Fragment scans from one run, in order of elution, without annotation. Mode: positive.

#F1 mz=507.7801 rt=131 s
110.071/30; 155.092/8; 191.084/8; 207.126/6; 208.111/9; 209.095/7; 217.119/100; 218.123/8; 235.119/7; 237.119/8; 246.122/9; 249.098/9; 266.125/32; 272.140/11; 300.148/8; 314.172/43; 315.171/14; 327.156/9; 328.185/9; 328.681/7; 345.165/9; 346.150/19; 347.153/8; 363.172/23; 446.211/13; 473.224/18; 474.207/25; 491.237/15

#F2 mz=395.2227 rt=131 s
70.066/13; 95.060/10; 110.072/100; 123.054/6; 138.070/7; 143.149/6; 155.092/54; 167.123/8; 169.062/7; 176.081/14; 180.113/7; 181.088/6; 199.109/12; 204.077/7; 211.139/8; 217.119/62; 225.137/6; 233.150/7; 241.105/9; 249.098/58; 263.143/7; 266.126/86; 267.133/16; 296.153/7; 300.153/9; 345.174/15; 363.183/8; 393.216/7

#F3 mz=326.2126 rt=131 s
71.067/8; 72.081/7; 84.045/9; 114.092/7; 116.068/7; 120.047/7; 128.036/11; 136.077/10; 145.062/7; 155.143/8; 163.085/7; 166.045/7; 169.131/13; 172.053/12; 180.114/11; 183.148/46; 185.165/7; 186.090/7; 190.032/9; 191.088/10; 199.109/10; 208.109/21; 211.138/8; 213.123/55; 214.136/7; 215.138/81; 217.118/8; 229.157/100

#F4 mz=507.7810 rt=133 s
70.064/7; 110.073/15; 155.092/19; 181.098/11; 191.084/20; 208.110/13; 209.095/7; 213.125/7; 217.118/100; 218.122/14; 235.123/10; 237.121/13; 246.120/11; 266.124/27; 272.143/8; 286.133/11; 295.152/7; 314.172/53; 328.185/10; 345.168/26; 346.155/15; 363.178/30; 364.182/6; 473.228/11; 474.213/23; 475.212/11; 476.256/7; 491.232/10

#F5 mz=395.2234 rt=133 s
70.066/22; 86.096/21; 110.071/93; 117.073/9; 123.058/9; 141.067/9; 155.092/48; 193.102/10; 199.113/17; 209.092/19; 211.140/34; 217.120/48; 220.123/10; 221.097/11; 225.137/18; 229.152/9; 235.122/9; 238.130/12; 245.111/12; 248.113/10; 249.101/44; 266.125/100; 266.826/10; 267.128/16; 314.170/14; 322.173/18; 328.132/14; 363.180/15

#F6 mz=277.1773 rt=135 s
70.063/43; 84.046/17; 86.097/38; 98.060/24; 100.073/14; 111.090/7; 115.089/15; 118.068/7; 124.075/7; 130.049/24; 136.025/6; 147.077/23; 152.069/6; 153.153/7; 165.138/17; 167.156/6; 169.133/79; 181.101/23; 183.150/100; 184.152/9; 188.979/6; 194.149/7; 197.135/18; 209.144/6; 211.143/52; 227.104/38; 244.133/23; 264.211/25

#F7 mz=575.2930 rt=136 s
101.081/8; 120.079/17; 185.050/11; 213.129/9; 216.105/14; 217.127/49; 218.139/12; 227.107/9; 234.110/31; 244.133/20; 245.129/68; 246.135/24; 251.140/12; 260.091/9; 266.111/13; 304.203/11; 321.127/9; 331.166/58; 332.166/9; 350.205/19; 428.211/100; 429.230/11; 432.175/9; 447.253/62; 470.237/12; 500.704/10; 530.288/27; 558.303/10

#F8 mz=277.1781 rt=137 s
70.064/70; 71.069/12; 84.043/77; 86.095/78; 98.062/25; 99.060/11; 115.089/17; 120.082/10; 130.047/46; 137.075/22; 142.114/11; 147.075/32; 151.122/21; 153.142/10; 165.135/19; 169.138/51; 170.136/11; 181.131/17; 183.149/100; 184.150/24; 195.136/11; 197.127/13; 211.145/81; 212.146/27; 227.101/32; 241.151/10; 244.130/29; 264.214/15

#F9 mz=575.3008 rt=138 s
70.066/14; 120.082/23; 126.053/8; 198.126/7; 216.100/7; 217.133/100; 218.139/14; 223.152/8; 226.119/43; 233.116/6; 234.112/6; 235.110/9; 244.129/10; 245.130/61; 246.139/8; 314.134/10; 323.172/8; 331.163/52; 332.159/9; 341.185/6; 342.176/13; 343.185/6; 410.207/6; 428.214/73; 429.214/23; 486.267/6; 529.284/6; 530.303/10

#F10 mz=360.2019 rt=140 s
70.066/11; 103.051/5; 104.057/9; 116.071/5; 120.083/8; 129.106/5; 132.079/6; 146.115/4; 164.088/5; 169.098/4; 183.154/4; 195.074/4; 201.119/5; 213.100/5; 217.137/30; 220.144/6; 226.171/5; 229.156/100; 230.167/9; 231.105/5; 245.121/4; 247.112/7; 260.142/4; 263.145/8; 279.158/5; 284.132/5; 295.185/4; 312.198/8

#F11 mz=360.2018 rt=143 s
70.065/10; 98.061/2; 104.054/9; 181.098/3; 183.149/4; 201.102/5; 229.156/100; 230.158/11; 263.137/2; 312.198/2

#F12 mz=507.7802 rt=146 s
110.070/13; 120.080/11; 126.060/12; 155.090/12; 169.131/12; 181.102/12; 191.082/17; 199.108/10; 208.109/22; 217.118/100; 226.105/12; 235.119/11; 255.114/13; 266.122/38; 295.157/12; 314.173/44; 322.163/11; 327.168/10; 328.165/45; 328.693/13; 345.167/27; 346.152/26; 363.180/13; 370.184/10; 392.174/21; 448.257/11; 473.226/12; 474.207/16

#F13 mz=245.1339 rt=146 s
70.067/18; 84.033/7; 98.061/14; 103.054/11; 106.069/8; 111.076/8; 120.081/57; 121.086/15; 126.082/15; 130.078/6; 131.046/10; 132.048/7; 148.087/8; 153.070/7; 154.009/8; 154.074/100; 155.078/20; 157.093/7; 172.105/18; 173.127/8; 199.125/7; 205.062/6; 209.052/6; 217.130/12; 218.143/6; 219.048/6; 228.106/7; 238.125/6

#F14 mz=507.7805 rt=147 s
101.072/11; 155.096/17; 181.098/32; 183.152/12; 191.084/14; 209.106/12; 213.122/16; 217.120/100; 218.121/18; 227.116/23; 235.117/12; 237.110/11; 245.096/11; 246.126/19; 247.122/12; 248.115/10; 249.097/11; 250.113/11; 266.128/55; 300.146/15; 314.169/44; 318.154/14; 328.177/16; 345.165/25; 346.157/18; 363.181/21; 392.160/11; 474.211/34

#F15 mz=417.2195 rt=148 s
99.040/15; 102.089/8; 113.073/10; 116.068/11; 120.083/28; 127.082/77; 128.093/11; 136.077/9; 155.082/100; 156.081/20; 162.037/8; 183.094/8; 185.161/9; 201.129/8; 202.107/11; 215.113/10; 216.123/23; 229.145/8; 231.115/8; 242.135/10; 245.122/12; 246.134/8; 260.153/9; 263.143/10; 289.014/17; 325.160/10; 338.665/9; 345.147/8

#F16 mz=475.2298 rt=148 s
70.064/10; 86.091/3; 103.032/3; 104.050/6; 114.058/3; 126.053/3; 127.057/3; 159.060/5; 171.075/27; 172.083/4; 174.088/3; 183.145/4; 212.039/4; 212.104/4; 219.082/27; 220.092/5; 229.065/4; 229.155/100; 230.161/13; 234.129/3; 245.130/3; 264.095/3; 273.310/4; 288.153/3; 293.163/4; 307.120/3; 360.200/5; 377.216/3

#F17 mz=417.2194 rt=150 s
70.065/14; 110.084/3; 115.047/4; 116.072/8; 120.082/16; 127.088/58; 129.093/4; 145.047/5; 155.083/100; 156.087/17; 156.152/3; 157.085/3; 183.111/3; 199.109/3; 202.104/6; 213.119/4; 214.071/5; 217.148/4; 218.136/3; 229.155/10; 231.125/4; 245.122/6; 263.139/5; 265.038/3; 274.158/6; 275.191/3; 302.157/5; 386.245/3

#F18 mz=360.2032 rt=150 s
70.062/18; 86.095/22; 87.099/7; 98.060/12; 104.050/22; 109.083/6; 117.080/6; 118.069/6; 120.075/10; 136.070/6; 145.085/7; 155.166/6; 166.097/6; 185.109/6; 186.090/6; 201.107/10; 202.125/6; 213.099/7; 217.132/13; 229.156/100; 230.151/23; 232.184/9; 235.115/6; 247.130/8; 263.140/11; 280.096/7; 309.140/7; 312.195/7

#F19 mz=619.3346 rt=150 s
120.086/16; 129.106/9; 148.057/7; 181.095/8; 185.109/8; 187.109/6; 199.145/6; 201.108/13; 217.118/6; 229.102/29; 244.169/100; 245.137/12; 261.780/8; 262.110/6; 263.133/8; 305.124/8; 341.187/9; 358.150/20; 359.154/6; 362.180/8; 376.167/31; 377.164/7; 391.231/24; 429.179/6; 454.200/6; 488.288/17; 601.293/8; 619.331/17

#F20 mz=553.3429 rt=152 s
70.063/4; 86.095/3; 167.082/8; 183.150/11; 184.111/8; 195.076/6; 211.145/13; 212.105/56; 213.108/4; 229.156/100; 230.157/12; 239.139/6; 264.135/3; 267.136/7; 284.164/2; 307.178/4; 308.162/7; 309.148/22; 310.153/3; 325.187/25; 326.179/8; 343.198/9; 377.219/2; 422.242/3; 423.225/5; 440.251/22; 441.254/6; 536.306/3

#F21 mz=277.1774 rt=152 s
70.065/58; 86.095/100; 87.051/18; 98.056/10; 109.077/10; 110.071/11; 115.086/21; 122.060/12; 125.074/24; 150.053/17; 167.087/57; 168.105/13; 180.130/12; 183.155/59; 184.112/47; 195.076/72; 196.078/11; 210.159/11; 211.066/14; 211.147/25; 212.107/62; 220.147/13; 221.135/10; 229.158/24; 231.115/13; 234.109/13; 262.158/12; 263.136/13

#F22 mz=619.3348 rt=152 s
70.066/5; 120.085/5; 121.080/5; 132.085/5; 147.118/5; 164.112/5; 195.070/5; 199.142/5; 200.119/9; 201.104/8; 209.126/5; 213.124/8; 217.135/31; 226.151/10; 227.140/8; 243.078/4; 244.165/100; 245.135/9; 246.138/5; 259.071/8; 328.170/5; 358.164/10; 376.159/25; 377.159/6; 391.233/20; 423.310/6; 488.283/15; 489.312/7

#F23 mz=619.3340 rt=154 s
70.061/12; 120.081/13; 147.113/21; 155.082/16; 181.100/20; 195.079/11; 201.105/12; 211.142/15; 213.127/12; 217.133/69; 226.156/23; 229.106/17; 230.107/20; 244.167/100; 245.137/31; 246.165/12; 259.077/20; 263.144/13; 328.158/13; 356.125/18; 360.188/11; 376.169/31; 378.163/10; 391.233/33; 392.239/11; 488.283/11; 617.336/11; 619.338/41

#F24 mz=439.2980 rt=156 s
70.064/8; 86.095/14; 98.061/8; 126.054/3; 167.150/2; 183.150/39; 184.151/5; 195.115/3; 211.146/30; 212.149/3; 229.156/100; 230.158/7; 231.156/3; 326.211/89; 327.213/13

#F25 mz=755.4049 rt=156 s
86.095/8; 167.082/6; 183.148/3; 184.107/11; 195.078/5; 203.068/3; 212.105/100; 213.104/10; 229.156/94; 230.157/12; 288.160/4; 300.123/4; 309.147/10; 310.151/3; 316.151/10; 325.185/4; 326.175/4; 343.197/5; 354.165/4; 397.131/4; 413.204/5; 423.230/6; 440.251/72; 441.255/19; 442.248/4; 482.225/6; 510.226/3; 527.248/6

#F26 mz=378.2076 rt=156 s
70.064/27; 86.096/100; 115.061/21; 125.072/14; 156.104/18; 157.063/43; 166.090/14; 167.084/58; 175.068/25; 183.151/19; 184.107/56; 185.105/21; 195.077/20; 201.123/24; 203.069/33; 211.135/13; 212.107/58; 213.111/13; 217.137/21; 227.054/14; 229.156/100; 230.151/16; 239.141/18; 282.105/23; 294.146/15; 308.160/28; 309.144/45; 310.143/18

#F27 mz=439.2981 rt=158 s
70.064/17; 86.094/9; 98.060/12; 116.071/4; 126.056/6; 181.132/2; 183.150/47; 184.153/8; 195.118/3; 197.162/2; 211.145/48; 212.149/10; 229.156/100; 230.158/9; 324.228/3; 326.210/89; 327.212/12

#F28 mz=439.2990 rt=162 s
70.064/5; 86.096/11; 98.061/4; 116.071/12; 126.056/2; 183.151/84; 184.153/7; 211.146/100; 212.148/9; 229.155/25; 230.159/3; 324.230/7; 326.209/15; 327.212/3

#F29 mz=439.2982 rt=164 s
70.064/8; 86.095/10; 98.060/6; 116.074/9; 167.154/2; 183.150/100; 184.152/11; 211.146/98; 212.147/11; 229.155/35; 230.159/5; 255.173/3; 324.229/4; 326.208/15; 327.215/2

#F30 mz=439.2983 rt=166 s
70.063/6; 86.093/7; 98.059/5; 116.072/10; 126.055/5; 167.151/2; 183.150/100; 184.154/15; 185.166/3; 211.145/84; 212.150/10; 213.149/2; 226.123/2; 229.158/35; 230.165/3; 233.125/2; 306.216/2; 324.233/5; 325.235/3; 326.208/16; 349.155/2

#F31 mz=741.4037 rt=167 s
93.069/14; 120.081/15; 127.086/22; 155.080/100; 183.152/40; 188.139/15; 211.143/20; 214.095/16; 217.132/26; 227.133/16; 230.114/99; 231.123/23; 240.170/15; 245.126/21; 252.137/19; 280.128/15; 284.132/22; 285.184/28; 315.193/16; 337.219/35; 360.197/46; 365.220/64; 399.209/19; 484.285/77; 512.285/86; 513.280/25; 609.322/19; 741.397/53

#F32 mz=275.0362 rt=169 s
86.008/50; 112.025/54; 123.015/92; 137.009/38; 140.969/46; 146.062/40; 154.983/52; 156.001/52; 159.065/50; 160.071/58; 174.057/60; 198.094/63; 206.077/42; 207.002/71; 216.940/58; 218.115/65; 225.041/38; 229.043/40; 231.067/100; 233.998/25; 243.048/52; 247.045/54; 260.040/38; 264.095/79; 273.203/67

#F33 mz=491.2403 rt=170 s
91.051/13; 104.057/21; 106.049/25; 116.067/14; 120.084/36; 132.085/14; 136.084/15; 148.063/15; 152.061/13; 153.124/17; 182.086/14; 201.105/30; 211.112/15; 217.137/100; 229.103/35; 230.108/13; 231.115/13; 233.106/14; 245.130/51; 246.139/23; 263.147/50; 293.130/13; 318.028/17; 328.165/22; 347.377/16; 360.207/32; 376.170/41; 468.202/13

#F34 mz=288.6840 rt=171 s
70.055/15; 81.045/11; 84.062/11; 86.097/8; 95.058/27; 110.071/100; 116.068/11; 122.084/9; 145.054/11; 159.081/8; 161.109/9; 166.053/9; 175.059/7; 178.136/78; 181.098/11; 183.150/8; 184.070/6; 207.163/11; 223.154/59; 224.166/13; 227.919/11; 233.145/8; 241.045/9; 251.152/23; 261.110/7; 269.174/6; 270.179/15; 286.189/8

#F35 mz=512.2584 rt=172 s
70.066/23; 120.079/24; 136.075/100; 147.045/11; 165.061/12; 204.059/14; 211.140/13; 213.087/14; 217.136/74; 218.131/12; 230.115/52; 233.132/53; 245.122/19; 252.098/16; 261.123/20; 268.119/13; 282.158/12; 284.134/13; 297.127/12; 336.171/14; 359.205/25; 360.205/17; 387.072/14; 392.761/14; 424.110/12; 430.235/16; 465.214/12; 502.261/28

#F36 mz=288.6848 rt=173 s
80.044/5; 86.092/17; 87.099/5; 93.045/5; 95.060/8; 98.091/5; 110.072/90; 116.075/11; 122.070/5; 137.068/4; 162.077/3; 169.139/4; 176.064/4; 178.135/100; 179.141/11; 181.107/3; 183.159/4; 190.129/5; 194.113/5; 196.054/4; 202.161/3; 206.130/7; 223.158/41; 224.156/15; 233.135/4; 234.129/4; 251.150/8; 252.145/8

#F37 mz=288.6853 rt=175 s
70.063/11; 71.067/5; 83.060/8; 92.057/4; 93.044/4; 95.058/6; 110.072/100; 111.077/17; 112.079/5; 116.068/18; 117.073/5; 122.077/7; 155.086/4; 157.077/4; 176.123/4; 178.134/61; 179.136/13; 181.110/6; 183.145/5; 190.137/5; 199.811/4; 206.124/8; 209.135/4; 223.156/47; 224.163/17; 251.150/22; 269.310/6; 273.109/5

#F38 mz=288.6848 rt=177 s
69.954/6; 70.066/19; 73.091/5; 81.045/5; 83.058/8; 93.044/5; 95.060/9; 110.072/100; 111.075/7; 116.070/21; 127.057/6; 137.083/4; 138.070/6; 159.089/4; 160.075/5; 178.133/61; 179.135/15; 181.113/4; 183.149/5; 186.055/6; 206.131/9; 218.128/4; 223.156/87; 224.162/9; 229.171/16; 233.135/5; 251.152/32; 261.048/5

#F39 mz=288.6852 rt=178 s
70.065/13; 86.095/8; 93.044/9; 94.051/2; 95.059/4; 110.072/100; 111.075/12; 116.069/15; 122.070/2; 135.076/2; 136.085/2; 144.073/2; 151.088/2; 161.186/2; 175.101/3; 178.135/56; 179.137/6; 183.156/10; 206.128/4; 223.154/32; 224.161/6; 229.201/2; 233.133/2; 234.136/2; 245.130/2; 251.152/13; 279.094/2; 287.185/2

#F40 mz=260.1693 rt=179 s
105.073/12; 120.079/14; 133.054/8; 145.054/6; 147.071/11; 158.061/7; 159.069/9; 162.053/9; 163.061/9; 172.070/9; 175.063/39; 186.077/4; 188.068/19; 198.920/9; 202.079/8; 232.192/10; 242.165/6; 245.130/11; 253.940/6; 260.166/100

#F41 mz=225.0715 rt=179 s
152.047/8; 162.053/5; 170.065/5; 171.049/5; 172.078/5; 179.061/100; 180.065/11; 181.092/5; 197.076/5; 207.056/36; 208.059/4

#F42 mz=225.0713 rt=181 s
78.033/5; 129.041/4; 152.046/5; 153.055/7; 160.023/5; 169.073/12; 170.055/6; 174.992/6; 179.061/100; 180.066/18; 181.081/4; 197.078/11; 198.071/5; 207.059/47; 208.057/8; 209.061/4

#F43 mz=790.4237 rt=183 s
70.064/4; 120.080/10; 136.077/7; 155.083/9; 217.135/13; 229.156/66; 230.156/8; 233.129/22; 234.133/3; 245.126/3; 252.133/5; 261.127/23; 270.142/4; 286.178/20; 287.182/3; 337.219/4; 383.228/100; 384.229/18; 385.229/5; 399.194/3; 408.187/13; 505.241/7; 506.241/3; 530.293/14; 531.295/3; 562.272/4; 627.353/3; 790.414/36

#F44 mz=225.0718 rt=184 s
121.037/3; 126.046/2; 128.050/2; 130.042/2; 146.069/3; 152.053/8; 153.042/3; 159.068/3; 170.061/2; 171.053/8; 178.023/3; 179.063/100; 180.063/18; 181.076/2; 196.092/7; 197.072/5; 198.076/3; 207.059/18; 208.063/3; 225.070/7

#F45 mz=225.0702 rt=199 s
128.050/4; 132.041/4; 150.033/3; 152.052/3; 153.045/4; 170.062/10; 171.053/9; 178.038/5; 179.062/100; 180.059/13; 183.068/5; 184.104/3; 197.078/8; 198.076/3; 207.060/26; 208.055/3; 209.061/2; 221.033/4; 223.018/6

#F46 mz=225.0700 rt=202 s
120.048/2; 147.057/2; 150.063/2; 152.050/9; 153.049/4; 170.057/4; 171.061/5; 172.053/2; 178.032/3; 179.061/100; 180.065/17; 181.064/5; 197.068/4; 206.014/2; 207.055/26; 208.060/7; 225.066/11

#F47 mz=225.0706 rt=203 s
152.050/4; 153.048/4; 170.063/5; 171.055/4; 179.062/100; 180.063/11; 197.074/8; 207.057/29; 208.061/5

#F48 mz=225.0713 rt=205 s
152.049/4; 153.046/4; 170.063/4; 171.055/3; 179.062/100; 180.063/14; 197.073/8; 207.056/25; 208.059/6

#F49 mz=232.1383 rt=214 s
119.081/5; 146.057/16; 159.068/10; 162.052/6; 175.062/100; 175.210/6; 176.068/17; 177.071/5; 186.058/7; 188.068/6; 189.072/16; 216.104/9; 230.140/6; 232.138/68

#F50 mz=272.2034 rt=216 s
130.070/6; 132.077/9; 137.001/7; 146.871/7; 159.067/71; 162.061/9; 168.088/10; 172.078/32; 173.078/11; 175.064/8; 184.075/45; 185.085/33; 186.092/34; 187.091/7; 188.060/10; 198.094/8; 201.111/7; 203.095/8; 212.104/8; 226.123/7; 245.060/9; 270.187/47; 272.200/100

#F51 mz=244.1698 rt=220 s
120.078/7; 128.050/5; 130.056/6; 146.060/15; 147.072/6; 159.068/49; 160.067/16; 161.040/6; 166.916/6; 172.077/25; 173.099/5; 174.056/13; 175.062/36; 176.064/5; 184.075/24; 185.082/5; 186.091/13; 188.068/6; 200.099/8; 216.133/5; 223.094/5; 242.151/12; 244.168/100

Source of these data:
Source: Pseudomonas aeruginosa
Acquired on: microTOF LC
Study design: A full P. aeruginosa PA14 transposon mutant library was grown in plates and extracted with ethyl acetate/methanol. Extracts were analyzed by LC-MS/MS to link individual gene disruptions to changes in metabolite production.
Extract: ethyl acetate/methanol
Strain: PA14
Genotype: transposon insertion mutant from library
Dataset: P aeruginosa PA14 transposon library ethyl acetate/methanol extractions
